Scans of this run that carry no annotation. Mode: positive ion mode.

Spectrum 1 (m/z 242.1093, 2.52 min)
121.0394 [2.7] 154.0557 [4.0] 165.9354 [1.4] 167.0655 [14.3] 172.0322 [4.7] 182.0738 [3.9]
185.1173 [2.6] 189.0763 [14.3] 193.0387 [3.9] 196.2126 [2.6] 207.0327 [3.0] 208.9815 [3.9]
213.9174 [6.3] 215.9288 [4.0] 220.1042 [4.7] 222.9605 [3.9] 231.9263 [4.9] 234.9315 [3.1]
242.1097 [100.0]

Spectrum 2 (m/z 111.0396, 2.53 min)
79.0171 [100.0] 80.0554 [30.8] 88.0216 [52.5] 90.0123 [59.6] 91.0272 [45.5] 97.0308 [51.5]
100.0326 [29.3] 109.0351 [43.4]

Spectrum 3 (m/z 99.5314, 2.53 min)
80.9928 [11.4] 88.0242 [28.1] 88.0442 [13.8] 89.0222 [14.3] 96.0107 [16.2] 97.0288 [100.0]

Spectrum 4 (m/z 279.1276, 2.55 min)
145.0207 [13.1] 145.0504 [11.9] 163.0298 [11.4] 185.8994 [16.4] 189.0761 [17.3] 191.0217 [10.4]
194.9148 [9.4] 198.0862 [10.1] 201.0193 [12.6] 204.0840 [12.3] 208.1414 [8.9] 209.0691 [10.8]
214.9246 [12.7] 219.0507 [8.7] 224.8922 [10.7] 226.1032 [12.1] 228.9256 [8.8] 233.0662 [15.0]
237.0618 [11.8] 241.9271 [9.2] 242.9055 [26.8] 257.1104 [10.1] 258.9255 [11.3] 260.9200 [15.8]
263.0886 [18.2] 269.9313 [15.4] 270.9191 [14.1] 279.1272 [100.0]

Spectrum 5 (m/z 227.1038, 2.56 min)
161.0649 [5.3] 183.0780 [10.6] 189.0441 [3.5] 190.0489 [0.8] 205.0903 [19.3] 206.0933 [0.8]
207.0550 [2.5] 225.0638 [1.3] 227.1035 [100.0]

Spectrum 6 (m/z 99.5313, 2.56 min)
88.0238 [95.2] 97.0291 [100.0]

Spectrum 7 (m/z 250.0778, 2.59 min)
84.9596 [28.4] 137.0033 [20.8] 155.9318 [25.9] 176.9007 [23.3] 184.0003 [25.6] 185.0361 [27.0]
194.8999 [28.7] 202.0718 [66.3] 202.1040 [16.0] 204.0133 [27.2] 204.9470 [25.0] 205.0603 [36.2]
212.9154 [45.2] 214.9138 [53.4] 216.9406 [22.5] 223.0441 [21.4] 223.9474 [12.1] 227.9645 [24.2]
230.9856 [19.9] 232.0880 [27.5] 232.9273 [30.9] 234.9492 [24.4] 235.0651 [21.9] 237.0249 [26.1]
239.9287 [36.5] 245.1068 [18.3] 246.0995 [23.9] 250.0793 [100.0]

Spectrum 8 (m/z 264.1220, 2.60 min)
116.0675 [3.5] 166.9285 [4.5] 167.0352 [1.8] 167.0674 [4.6] 176.0675 [2.9] 183.1300 [3.1]
189.0440 [3.1] 191.0883 [2.5] 198.0801 [4.3] 201.9948 [2.3] 205.0473 [5.4] 207.0505 [3.0]
211.0881 [3.7] 219.0536 [4.4] 221.9258 [4.5] 235.0494 [0.7] 242.1111 [10.9] 248.9441 [4.4]
252.3126 [1.0] 264.1229 [100.0]

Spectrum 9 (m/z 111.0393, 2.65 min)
74.9770 [9.5] 79.0192 [11.0] 88.0240 [100.0] 90.8916 [4.3] 91.0264 [7.2] 97.0272 [23.8]

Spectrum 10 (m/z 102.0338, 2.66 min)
79.0170 [18.2] 84.9605 [100.0] 84.9789 [20.9] 86.0102 [6.0] 88.0240 [75.3] 97.0280 [44.7]
100.0352 [17.9]

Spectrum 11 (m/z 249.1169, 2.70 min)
161.0659 [3.8] 174.0707 [1.0] 183.0770 [5.5] 189.0421 [3.0] 196.0876 [1.5] 205.0898 [6.1]
207.0542 [2.2] 218.0982 [1.3] 227.1041 [23.2] 233.0693 [6.6] 249.1172 [100.0]

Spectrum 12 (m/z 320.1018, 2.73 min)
98.9752 [65.9] 115.0540 [19.4] 134.9952 [27.5] 144.0652 [17.2] 158.9890 [18.8] 167.0671 [45.6]
171.0364 [22.6] 177.0019 [26.0] 184.9557 [28.0] 193.0825 [19.8] 215.9207 [16.7] 217.0851 [17.6]
219.0220 [16.3] 219.1037 [17.8] 223.9293 [59.4] 239.0814 [23.3] 242.9054 [19.2] 248.9462 [20.3]
249.1132 [50.1] 250.1028 [18.8] 271.0382 [22.1] 276.8782 [18.3] 283.0431 [18.7] 306.9061 [19.9]
311.0975 [17.8] 318.1010 [16.9] 318.1766 [22.1] 320.1006 [100.0]

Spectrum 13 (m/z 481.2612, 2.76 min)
120.0792 [4.1] 166.0870 [4.5] 310.8407 [5.6] 332.8625 [7.1] 351.8572 [3.9] 367.0078 [3.9]
368.8778 [6.6] 370.8815 [4.5] 374.8205 [7.4] 380.8456 [4.3] 384.7914 [8.7] 385.2170 [3.7]
392.8406 [5.9] 395.7910 [4.1] 410.8549 [4.9] 411.0587 [5.1] 428.8550 [11.2] 432.5121 [4.6]
446.2870 [3.9] 446.8558 [12.7] 449.8423 [3.7] 464.8333 [4.2] 464.8694 [24.1] 465.8766 [4.6]
474.8370 [4.2] 478.2344 [4.6] 479.7491 [3.9] 481.2628 [100.0]

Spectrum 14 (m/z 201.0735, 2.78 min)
81.0750 [8.2] 159.9681 [7.8] 173.9236 [8.8] 178.9960 [8.2] 182.9795 [5.0] 183.9819 [7.9]
184.9680 [16.3] 201.0735 [100.0]

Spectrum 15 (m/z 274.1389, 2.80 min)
84.0561 [6.5] 89.0614 [6.6] 132.0523 [7.4] 154.0685 [6.1] 175.0580 [13.9] 175.9314 [5.1]
193.0676 [20.7] 198.0996 [6.8] 215.0213 [5.1] 216.9419 [5.8] 219.0790 [16.9] 220.1177 [5.1]
220.9110 [5.2] 226.8984 [5.3] 229.1090 [4.8] 232.9359 [10.0] 233.0704 [4.7] 246.9655 [5.6]
250.9332 [5.7] 251.1127 [21.3] 252.9624 [16.6] 254.8925 [5.1] 263.1068 [5.5] 264.1324 [7.5]
266.0847 [5.5] 270.9179 [5.4] 272.1378 [5.7] 274.1372 [100.0]

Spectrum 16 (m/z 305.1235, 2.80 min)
104.0778 [4.0] 167.0670 [5.8] 207.0554 [12.1] 213.8796 [4.5] 215.8906 [6.0] 231.0793 [4.2]
233.0706 [14.8] 233.0933 [6.5] 239.1375 [4.1] 251.0787 [12.6] 267.1303 [4.1] 268.1355 [4.6]
272.8991 [5.7] 277.0954 [26.8] 282.1211 [100.0] 282.1848 [6.8] 283.1198 [4.3] 284.1194 [5.2]
285.1289 [4.5] 286.0310 [5.1] 286.1639 [5.0] 295.1121 [5.8] 303.1104 [11.3]

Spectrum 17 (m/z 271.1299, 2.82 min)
89.0568 [3.7] 161.0246 [3.7] 175.0516 [3.5] 183.0779 [8.2] 185.9031 [3.7] 196.0838 [5.7]
198.9310 [8.2] 203.9146 [4.2] 205.0923 [11.7] 218.1016 [4.9] 225.0709 [7.5] 233.0675 [5.0]
234.0689 [3.9] 234.9493 [34.4] 235.9521 [3.9] 242.9654 [4.6] 243.9245 [3.0] 248.9348 [3.7]
251.0802 [7.6] 252.9601 [23.2] 253.0237 [3.2] 253.9560 [3.3] 254.2435 [3.1] 257.9927 [5.7]
259.0895 [3.5] 260.9079 [3.2] 263.0515 [4.0] 271.1296 [100.0]

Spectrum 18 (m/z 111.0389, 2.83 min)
79.0165 [23.4] 82.0169 [17.2] 87.0033 [17.4] 88.0231 [100.0] 88.8965 [4.8] 91.0282 [16.2]
91.0595 [4.4] 96.0069 [37.2] 97.0291 [59.4] 97.8693 [21.2] 99.0118 [41.3] 100.0357 [52.9]
108.9577 [19.1] 109.0404 [18.1]

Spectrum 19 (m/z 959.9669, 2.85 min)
157.0781 [18.2] 159.0450 [8.2] 251.1229 [16.9] 260.0514 [19.1] 424.4811 [21.5] 457.1475 [27.6]
497.3202 [10.7] 522.9402 [20.1] 544.1719 [23.5] 566.9554 [15.7] 577.2134 [17.2] 586.2625 [18.2]
595.8287 [28.8] 603.7369 [19.6] 639.7354 [20.8] 679.2264 [19.8] 693.7822 [9.7] 694.3098 [6.8]
702.9993 [24.0] 739.6622 [13.1] 876.1624 [16.9] 895.6539 [9.2] 906.1121 [15.3] 927.6277 [16.0]
950.1341 [17.9] 952.0184 [24.0] 957.9973 [11.9] 959.9712 [100.0]

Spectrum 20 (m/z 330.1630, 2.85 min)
89.0579 [6.6] 151.0727 [5.9] 167.0652 [7.9] 181.0484 [9.6] 211.0914 [9.7] 213.9976 [6.9]
223.0760 [8.3] 223.9317 [9.4] 226.8971 [5.8] 244.9170 [8.1] 255.0972 [6.0] 258.9014 [8.0]
276.9099 [10.5] 285.1747 [11.0] 290.0897 [6.1] 294.0941 [8.8] 294.9232 [24.1] 295.9145 [6.9]
297.8932 [6.7] 302.0832 [12.0] 303.1966 [7.0] 308.1439 [15.8] 310.8754 [8.4] 312.9308 [28.7]
313.0832 [6.1] 313.1440 [6.9] 320.0842 [6.1] 330.1589 [100.0]

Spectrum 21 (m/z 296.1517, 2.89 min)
110.0698 [2.3] 131.0305 [2.5] 133.1007 [2.2] 143.0943 [3.0] 147.0973 [2.7] 178.1181 [2.7]
181.0732 [3.9] 193.0722 [2.2] 215.0715 [3.2] 216.1003 [3.2] 219.0850 [2.2] 232.8267 [3.1]
233.0810 [2.1] 235.0723 [2.0] 238.0374 [3.3] 240.1510 [2.8] 241.1092 [2.6] 248.9503 [2.1]
249.1137 [3.4] 252.0851 [3.0] 255.0761 [1.9] 261.0213 [2.5] 262.9464 [2.6] 265.0294 [2.0]
279.9255 [2.7] 287.0746 [6.5] 294.1487 [27.5] 296.1519 [100.0]

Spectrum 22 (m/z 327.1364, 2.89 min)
139.0415 [5.5] 189.0478 [6.9] 207.0542 [15.9] 215.8818 [5.3] 217.0559 [5.0] 230.0651 [7.1]
233.0667 [18.9] 234.0693 [4.3] 237.0276 [5.0] 251.0938 [7.3] 272.9214 [4.5] 277.0923 [16.6]
279.0544 [4.8] 279.9154 [4.7] 295.1020 [6.7] 302.9117 [4.9] 304.1339 [100.0] 305.1419 [12.0]
305.1721 [5.0] 306.1220 [4.7] 308.8986 [6.8] 314.1043 [5.4] 316.9404 [5.2] 318.3651 [4.9]
321.1241 [8.5] 325.1024 [4.9] 327.1379 [6.8]

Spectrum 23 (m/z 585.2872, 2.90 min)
91.0284 [5.7] 235.1006 [4.0] 241.0511 [5.2] 249.1234 [3.8] 273.0229 [3.9] 280.9659 [6.3]
323.0888 [3.8] 342.3568 [4.7] 390.8653 [7.3] 391.8874 [4.8] 401.2625 [4.3] 425.2955 [4.7]
426.5212 [6.5] 426.9727 [4.3] 461.1374 [6.3] 481.9952 [6.8] 486.9972 [3.9] 495.8027 [5.2]
510.5853 [5.6] 521.9113 [3.7] 525.3100 [4.7] 525.8149 [4.4] 539.0031 [5.5] 566.8057 [5.6]
580.9915 [4.2] 582.9665 [4.2] 583.2997 [50.3] 585.2856 [100.0]

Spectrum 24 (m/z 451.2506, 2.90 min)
120.0789 [9.0] 177.1022 [8.5] 178.0573 [7.5] 202.9992 [6.2] 233.0717 [7.1] 233.1637 [6.3]
255.0992 [9.0] 267.0092 [12.3] 271.0693 [6.5] 271.9164 [7.0] 275.0879 [6.3] 286.8802 [9.5]
300.8600 [6.9] 304.3235 [6.8] 332.0875 [7.3] 348.9378 [8.1] 378.8550 [7.0] 379.8423 [6.1]
388.8666 [6.1] 408.1761 [13.1] 414.8582 [12.2] 432.8774 [22.1] 433.2285 [6.1] 433.8707 [6.8]
440.7455 [10.6] 447.8568 [6.2] 448.8512 [8.5] 451.2518 [100.0]

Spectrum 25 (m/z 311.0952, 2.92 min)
164.0449 [24.6] 167.0686 [29.3] 181.0524 [36.8] 187.1042 [22.4] 204.8715 [37.1] 204.9796 [18.4]
219.0984 [29.0] 233.0643 [10.9] 237.1429 [14.6] 238.8571 [24.0] 240.8823 [25.5] 249.1108 [14.0]
263.8821 [24.6] 265.0753 [27.1] 267.0541 [17.4] 270.8796 [21.5] 276.9053 [100.0] 276.9281 [47.0]
284.9237 [19.9] 286.8979 [8.7] 287.0612 [32.1] 294.9196 [55.8] 295.9241 [27.4] 296.0909 [27.4]
296.8925 [21.2] 304.1114 [21.5] 304.9243 [15.3] 309.2326 [21.8]

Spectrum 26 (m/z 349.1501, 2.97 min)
100.9902 [4.9] 163.0300 [5.3] 207.0510 [8.5] 221.0821 [5.5] 222.0766 [5.0] 225.0600 [5.6]
230.9279 [11.0] 233.0728 [16.9] 233.8984 [5.4] 251.0795 [16.8] 252.0805 [7.6] 256.8512 [5.7]
266.8527 [6.6] 277.0959 [26.2] 281.8893 [6.0] 290.1699 [4.8] 293.0766 [5.0] 300.8805 [6.7]
303.1105 [7.7] 303.9176 [5.2] 304.1384 [7.1] 308.9277 [5.2] 321.1223 [19.9] 326.1474 [100.0]
326.6512 [50.7] 327.1515 [11.9] 339.0341 [4.7] 347.3331 [4.7]

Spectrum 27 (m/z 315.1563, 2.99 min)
133.0694 [16.4] 149.0619 [13.0] 150.0678 [11.4] 175.0737 [10.9] 180.1326 [14.8] 181.0486 [23.4]
190.0456 [14.2] 215.8889 [12.5] 219.1605 [12.2] 224.0871 [16.4] 225.8907 [13.0] 233.0648 [11.5]
233.8977 [14.1] 258.0672 [17.7] 268.9141 [14.4] 269.9211 [13.4] 270.2092 [21.7] 278.9192 [15.2]
291.8704 [11.7] 293.1882 [19.4] 294.9241 [12.1] 296.2372 [12.1] 297.0219 [11.4] 297.1889 [14.1]
306.0339 [12.7] 309.0599 [16.0] 312.9282 [14.2] 315.1535 [100.0]

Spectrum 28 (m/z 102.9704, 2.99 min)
82.0213 [18.0] 84.9594 [100.0] 85.0011 [13.8] 91.0211 [12.7] 97.0294 [19.3] 102.9707 [36.5]

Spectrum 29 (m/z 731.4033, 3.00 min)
249.9285 [1.3] 318.8993 [1.1] 362.7748 [1.9] 405.1802 [1.1] 446.8499 [1.7] 456.0785 [1.2]
466.8028 [1.4] 493.7057 [2.1] 495.8029 [1.5] 528.5040 [2.3] 550.7687 [1.8] 551.7750 [1.2]
555.7018 [2.0] 588.2526 [2.0] 588.7621 [1.8] 599.7764 [2.8] 617.3068 [2.6] 618.9640 [1.8]
637.1656 [1.2] 645.4559 [1.8] 661.5504 [1.8] 669.9020 [1.4] 670.7433 [1.6] 672.8040 [2.3]
678.9579 [1.9] 688.6992 [1.6] 720.6705 [1.8] 731.4025 [100.0]

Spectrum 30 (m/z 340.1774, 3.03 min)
91.0643 [0.6] 129.0515 [0.7] 133.0867 [1.3] 157.0455 [0.5] 188.1068 [0.6] 198.0834 [0.6]
224.1459 [0.5] 228.1038 [0.8] 240.0941 [0.8] 242.9039 [0.5] 254.1482 [0.6] 263.1301 [0.6]
284.1713 [1.0] 284.8629 [0.7] 292.9044 [0.5] 294.0735 [0.7] 294.1170 [0.8] 294.1467 [0.6]
303.1097 [0.5] 307.1426 [0.6] 317.1696 [0.6] 321.3836 [0.6] 329.2189 [0.5] 329.6957 [0.6]
337.6754 [1.3] 338.1736 [4.8] 338.6717 [2.1] 340.1770 [100.0]

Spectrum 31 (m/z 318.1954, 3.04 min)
89.0603 [100.0] 102.0672 [10.9] 109.1171 [10.4] 124.0807 [10.7] 133.0873 [53.3] 134.0914 [17.6]
146.0912 [10.5] 164.1068 [12.3] 167.0739 [16.7] 177.1117 [61.5] 194.9100 [11.6] 201.0559 [11.5]
203.1920 [15.8] 221.1429 [10.5] 222.0617 [15.2] 223.0240 [10.4] 231.0770 [16.2] 239.1474 [13.4]
240.0830 [19.1] 241.0884 [12.9] 261.0967 [20.7] 269.9131 [13.8] 276.0955 [16.0] 279.0611 [20.1]
288.8951 [10.3] 296.1784 [10.8] 297.0967 [14.8] 299.9058 [10.1]

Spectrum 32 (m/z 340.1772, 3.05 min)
89.0586 [3.9] 134.0908 [6.7] 163.0512 [4.1] 193.0678 [3.9] 196.0584 [5.1] 199.0682 [6.8]
237.0582 [7.8] 241.0609 [7.4] 256.0763 [5.0] 264.8879 [7.3] 271.8929 [8.6] 277.9507 [6.2]
279.1528 [7.5] 287.0676 [5.9] 294.3682 [4.9] 294.8550 [7.5] 294.9155 [4.7] 304.8994 [5.3]
306.1019 [5.2] 311.9930 [8.3] 316.1543 [6.6] 316.3216 [10.4] 321.1880 [4.2] 329.6859 [9.5]
334.8810 [6.4] 337.8854 [6.8] 338.1761 [7.3] 340.1794 [100.0]

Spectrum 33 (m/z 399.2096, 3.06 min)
184.1255 [2.8] 215.9230 [2.3] 217.8912 [2.5] 233.1097 [3.6] 235.8537 [2.9] 239.1496 [3.6]
242.1089 [2.6] 262.9179 [3.4] 288.8296 [3.8] 292.9130 [5.7] 296.6971 [2.6] 297.1476 [2.2]
300.8766 [2.2] 310.9097 [2.8] 314.8827 [2.2] 327.8728 [2.5] 335.1349 [2.4] 348.9610 [2.8]
358.9089 [2.8] 367.1862 [2.8] 375.2079 [2.5] 376.1773 [3.0] 388.2079 [3.0] 388.6624 [2.4]
388.7073 [3.2] 396.6997 [11.8] 397.2038 [10.2] 399.2088 [100.0]

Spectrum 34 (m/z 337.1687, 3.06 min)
89.0616 [15.7] 177.1134 [31.1] 181.0453 [12.3] 198.0948 [11.4] 205.0142 [9.4] 205.0864 [12.5]
210.1118 [9.6] 229.0066 [11.2] 233.0743 [9.4] 248.1020 [10.4] 262.0711 [8.8] 267.9282 [13.0]
271.1320 [10.7] 272.8823 [19.6] 278.1306 [10.1] 297.1015 [9.7] 300.8999 [15.8] 308.9108 [11.1]
312.9332 [30.3] 315.1629 [9.4] 319.0991 [21.8] 320.8911 [10.2] 321.8969 [10.1] 327.8870 [11.7]
328.1053 [15.6] 328.9316 [8.7] 335.2008 [9.2] 337.1674 [100.0]

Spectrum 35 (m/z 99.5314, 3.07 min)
79.0169 [31.8] 88.0224 [100.0] 91.9030 [21.2] 97.0296 [50.6]

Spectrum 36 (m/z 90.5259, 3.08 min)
79.0226 [33.8] 88.0233 [100.0]

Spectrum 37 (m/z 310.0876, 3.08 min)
85.0314 [7.6] 87.0433 [8.3] 97.0306 [7.6] 165.0558 [7.8] 167.0633 [9.4] 173.0536 [9.4]
181.0716 [12.5] 193.0410 [7.9] 219.0218 [12.3] 226.0220 [6.7] 228.0741 [8.4] 238.1055 [7.2]
240.0657 [9.3] 248.9406 [7.1] 259.0743 [9.0] 263.0774 [11.3] 263.1014 [16.4] 265.1214 [9.8]
266.8790 [7.1] 271.0673 [6.9] 272.8905 [7.6] 290.8975 [8.3] 291.1009 [9.5] 293.0744 [11.5]
295.0838 [7.1] 299.9176 [7.1] 304.0891 [9.6] 310.0896 [100.0]

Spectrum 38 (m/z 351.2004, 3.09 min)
89.0599 [100.0] 90.0631 [6.9] 102.0670 [4.5] 121.0608 [4.1] 131.0722 [4.1] 133.0858 [87.5]
134.0931 [7.9] 135.1096 [4.4] 144.0777 [17.6] 166.0911 [39.2] 167.0686 [4.7] 175.0952 [8.7]
177.1126 [43.0] 188.1065 [39.6] 193.0667 [6.0] 210.1212 [4.7] 221.1401 [11.6] 254.1417 [13.4]
261.1223 [5.0] 265.1672 [4.6] 283.1741 [19.4] 284.1791 [16.1] 310.0863 [13.6] 319.0915 [7.6]
320.0972 [4.4] 327.2032 [14.8] 328.0952 [10.3] 349.1905 [7.0]

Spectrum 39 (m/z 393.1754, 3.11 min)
189.0442 [9.1] 207.0547 [34.8] 225.0632 [7.8] 233.0689 [43.8] 251.0785 [44.3] 252.0811 [8.1]
259.0833 [10.0] 271.0389 [7.8] 274.8634 [9.8] 277.0955 [30.9] 310.9966 [8.9] 318.8508 [9.1]
321.1178 [16.7] 326.1414 [15.7] 332.1684 [7.4] 340.0740 [9.1] 348.1519 [8.6] 359.1776 [16.9]
360.8555 [8.9] 364.3767 [8.1] 370.1747 [100.0] 370.6761 [65.4] 371.1817 [20.3] 372.1716 [9.1]
374.9046 [13.0] 379.9244 [7.6] 391.0356 [10.0] 391.2447 [17.1]

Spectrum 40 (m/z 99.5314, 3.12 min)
80.9939 [39.1] 97.0290 [100.0]

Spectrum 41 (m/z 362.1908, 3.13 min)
89.0592 [77.7] 117.0941 [12.2] 133.0855 [96.3] 134.0879 [26.0] 146.0943 [17.9] 153.0229 [16.6]
155.1004 [17.1] 177.1121 [53.4] 178.1218 [20.4] 183.1767 [21.0] 184.1705 [13.1] 203.1216 [25.2]
209.0391 [13.4] 211.0936 [12.9] 217.1077 [14.7] 222.1404 [12.7] 263.1114 [15.3] 265.1624 [12.9]
273.9174 [15.3] 300.8980 [29.5] 303.1139 [13.1] 307.0212 [16.6] 343.9693 [15.6] 346.1599 [13.3]
348.8990 [14.0] 351.7064 [14.4] 353.9362 [14.9] 362.1889 [100.0]

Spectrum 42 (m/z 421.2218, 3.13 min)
89.0615 [11.2] 99.0438 [7.9] 101.0653 [13.9] 133.0847 [16.0] 148.0955 [8.5] 158.0679 [8.1]
177.1078 [7.3] 211.8851 [13.1] 213.9616 [7.7] 217.0901 [8.2] 232.0869 [8.4] 233.0719 [7.5]
234.9137 [12.5] 248.1030 [7.9] 264.1005 [10.0] 290.0945 [7.3] 308.0247 [8.0] 315.0851 [11.7]
330.1140 [18.5] 332.8522 [8.2] 339.1181 [7.5] 346.0906 [7.4] 350.8764 [10.1] 369.8883 [11.1]
383.8613 [9.7] 419.1675 [7.8] 419.2270 [10.6] 421.2200 [100.0]

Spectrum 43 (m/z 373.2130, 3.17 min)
89.0590 [31.8] 133.0846 [100.0] 144.0776 [18.5] 158.9936 [12.9] 166.0904 [26.5] 168.1046 [20.6]
177.1121 [92.2] 186.1185 [21.2] 188.1066 [35.7] 217.1038 [14.8] 221.1408 [24.8] 232.1267 [33.8]
243.1538 [22.3] 245.8665 [16.7] 247.0888 [12.5] 274.1466 [13.2] 283.1805 [72.4] 305.1536 [23.4]
307.8607 [14.2] 327.1959 [12.6] 328.2025 [17.0] 330.3933 [14.8] 335.1924 [19.2] 353.2541 [16.8]
362.7233 [18.2] 363.2199 [21.3] 371.2098 [15.0] 373.2161 [43.6]

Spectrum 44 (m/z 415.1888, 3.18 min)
100.9876 [19.4] 163.0316 [16.2] 189.0388 [15.4] 207.0552 [17.9] 226.0702 [12.5] 233.0685 [25.2]
251.0791 [53.9] 251.1267 [14.3] 275.8705 [12.9] 277.0973 [11.4] 278.0992 [12.8] 293.1456 [12.2]
308.9974 [11.4] 312.1724 [12.0] 314.8518 [21.7] 332.8631 [19.5] 360.8534 [11.7] 367.8319 [12.3]
368.8796 [55.3] 375.2073 [15.5] 378.8708 [16.6] 381.8613 [14.4] 385.0768 [11.5] 392.1874 [100.0]
392.6857 [63.5] 393.1921 [45.0] 398.8512 [16.1] 405.8631 [15.8]

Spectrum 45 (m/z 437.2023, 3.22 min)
189.0404 [15.0] 207.0533 [6.7] 233.0688 [26.0] 251.0811 [32.5] 259.0833 [5.2] 277.0985 [16.7]
321.1256 [4.2] 326.1557 [4.8] 348.1523 [4.4] 370.1718 [5.3] 392.1923 [16.4] 392.6902 [4.9]
403.2086 [10.3] 403.7126 [12.1] 414.2007 [100.0] 414.7019 [36.2] 415.1965 [6.8] 415.2173 [7.7]
416.1895 [4.8]

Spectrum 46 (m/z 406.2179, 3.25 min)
87.0456 [4.1] 89.0602 [59.1] 102.0683 [8.2] 107.0708 [5.2] 124.0809 [5.8] 133.0858 [100.0]
155.0989 [13.6] 164.1059 [4.3] 177.1129 [48.3] 199.1256 [12.4] 221.1383 [21.9] 239.1483 [9.8]
283.1751 [12.1] 327.2048 [7.4] 406.2184 [11.4]

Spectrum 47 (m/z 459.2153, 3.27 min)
189.0448 [8.9] 196.0854 [5.9] 207.0529 [15.8] 233.0693 [20.8] 251.0795 [25.9] 277.0937 [21.0]
278.1003 [8.0] 303.1119 [5.2] 326.1484 [6.8] 392.1845 [4.0] 414.1977 [5.7] 414.7045 [4.5]
415.1978 [5.0] 425.2228 [24.4] 425.7299 [6.5] 428.2346 [5.2] 436.2131 [100.0] 436.7144 [47.1]
437.2117 [14.5]

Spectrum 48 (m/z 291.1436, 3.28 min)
146.1043 [6.5] 163.0314 [3.4] 164.0845 [5.0] 175.9351 [3.8] 182.0664 [4.5] 184.0681 [5.4]
189.0526 [5.5] 196.0848 [3.8] 205.0820 [5.6] 207.0580 [12.5] 212.9155 [3.5] 216.1205 [7.9]
218.0980 [8.4] 233.0685 [23.5] 233.1326 [4.0] 234.9161 [4.0] 240.1095 [7.5] 249.0022 [4.1]
249.1150 [6.9] 251.0740 [12.5] 254.9199 [3.4] 260.9162 [4.4] 260.9515 [4.6] 262.1296 [4.3]
266.9115 [4.5] 277.0930 [17.8] 289.1199 [7.6] 291.1424 [100.0]

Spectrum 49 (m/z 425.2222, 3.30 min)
89.0605 [72.8] 102.0659 [6.8] 107.0707 [8.1] 117.0896 [6.1] 124.0806 [6.6] 131.0668 [5.2]
133.0861 [100.0] 155.0998 [10.8] 177.1124 [65.3] 195.1203 [4.4] 199.1234 [13.4] 221.1400 [23.1]
239.1477 [6.2] 243.1511 [8.7] 265.1649 [7.0] 283.1729 [14.9] 368.8725 [4.1] 371.2311 [7.8]
425.2179 [10.0]

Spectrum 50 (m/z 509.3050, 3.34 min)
87.0665 [9.4] 89.0835 [78.7] 101.0858 [13.2] 107.0967 [9.0] 131.1050 [9.9] 133.1201 [100.0]
134.1246 [11.2] 145.1221 [11.8] 177.1601 [42.3] 189.1622 [9.0] 195.1763 [7.3] 214.1854 [5.7]
221.1936 [6.0] 239.2099 [15.0] 258.2232 [6.4] 265.2314 [7.6] 283.2486 [12.0] 295.2532 [6.4]
309.2708 [7.0] 327.2854 [7.8] 371.3232 [11.3] 415.3611 [7.2] 459.3936 [10.1] 472.3848 [13.0]
472.8814 [13.4] 473.3811 [5.3] 488.3546 [9.0] 503.4404 [5.7]

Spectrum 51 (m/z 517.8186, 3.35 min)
80.0772 [5.5] 89.0832 [81.2] 101.0860 [8.4] 107.0995 [5.9] 133.1208 [100.0] 133.1536 [5.3]
134.1225 [9.6] 145.1262 [7.2] 177.1593 [52.2] 195.1726 [9.0] 210.1743 [7.4] 217.1558 [10.4]
221.1979 [9.9] 247.1965 [7.0] 261.2038 [18.5] 269.2177 [8.5] 305.2396 [10.2] 327.2887 [9.7]
342.8076 [5.4] 349.2748 [12.7] 393.3104 [20.9] 405.3060 [9.5] 415.3575 [9.8] 437.3487 [21.0]
449.3518 [13.5] 481.3899 [32.8] 482.3925 [5.7] 493.3995 [13.2]

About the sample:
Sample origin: Homo sapiens
Acquired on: maXis
Clinical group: healthy
Extract: ethanol-water 1:1
Material: facial skin swab
Method: C18 reverse phase, ESI positive, maXis
Project: Shiseido skin samples
